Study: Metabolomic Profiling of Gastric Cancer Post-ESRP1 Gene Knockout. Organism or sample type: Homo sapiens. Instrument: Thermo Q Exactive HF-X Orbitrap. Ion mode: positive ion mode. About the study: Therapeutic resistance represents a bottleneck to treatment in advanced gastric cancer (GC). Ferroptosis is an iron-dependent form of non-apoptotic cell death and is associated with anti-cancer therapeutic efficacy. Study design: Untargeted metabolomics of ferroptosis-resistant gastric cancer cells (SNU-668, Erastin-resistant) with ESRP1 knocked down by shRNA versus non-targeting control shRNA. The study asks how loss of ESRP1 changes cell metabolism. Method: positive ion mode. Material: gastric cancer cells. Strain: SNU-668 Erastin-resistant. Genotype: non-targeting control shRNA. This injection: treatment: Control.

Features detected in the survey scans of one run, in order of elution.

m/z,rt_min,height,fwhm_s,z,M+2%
151.0015,7.78,2.4e6,9,-,-
108.0809,7.78,1.0e6,3,-,-
92.0442,7.79,1.7e6,7,-,-
170.0243,7.79,1.4e6,12,-,-
170.0627,7.80,4.2e6,7,-,-
94.0491,7.80,3.1e6,10,-,-
118.9913,7.80,9.7e5,4,-,-
413.9247,7.81,1.0e6,5,-,-
286.9577,7.81,9.1e5,3,-,-
192.0940,7.82,9.7e5,4,-,-
102.0916,7.83,1.1e7,14,-,-
104.0618,7.83,5.0e6,8,-,-
140.9956,7.83,8.6e5,3,-,-
124.0413,7.83,1.1e7,8,-,-
83.0176,7.83,9.2e5,7,-,-
177.0969,7.83,8.0e5,4,-,-
74.5340,7.84,9.9e5,7,-,-
95.0480,7.85,3.0e6,2,-,-
82.5518,7.86,1.8e6,2,-,-
83.0860,7.86,4.9e6,17,-,-
151.0279,7.86,1.8e6,5,-,-
151.0709,7.86,1.5e6,6,-,-
84.0675,7.87,2.5e6,3,-,-
170.0581,7.87,1.5e6,9,-,-
170.0266,7.87,9.0e5,2,-,-
82.0399,7.87,8.0e5,2,-,-
170.1074,7.88,1.2e6,10,-,-
112.0683,7.88,9.2e5,3,-,-
92.0432,7.89,1.1e6,7,-,-
209.0805,7.89,9.2e5,3,-,-
94.0505,7.92,1.3e6,9,-,-
84.0665,7.94,2.3e6,4,-,-
114.0915,7.97,9.2e6,20,-,-
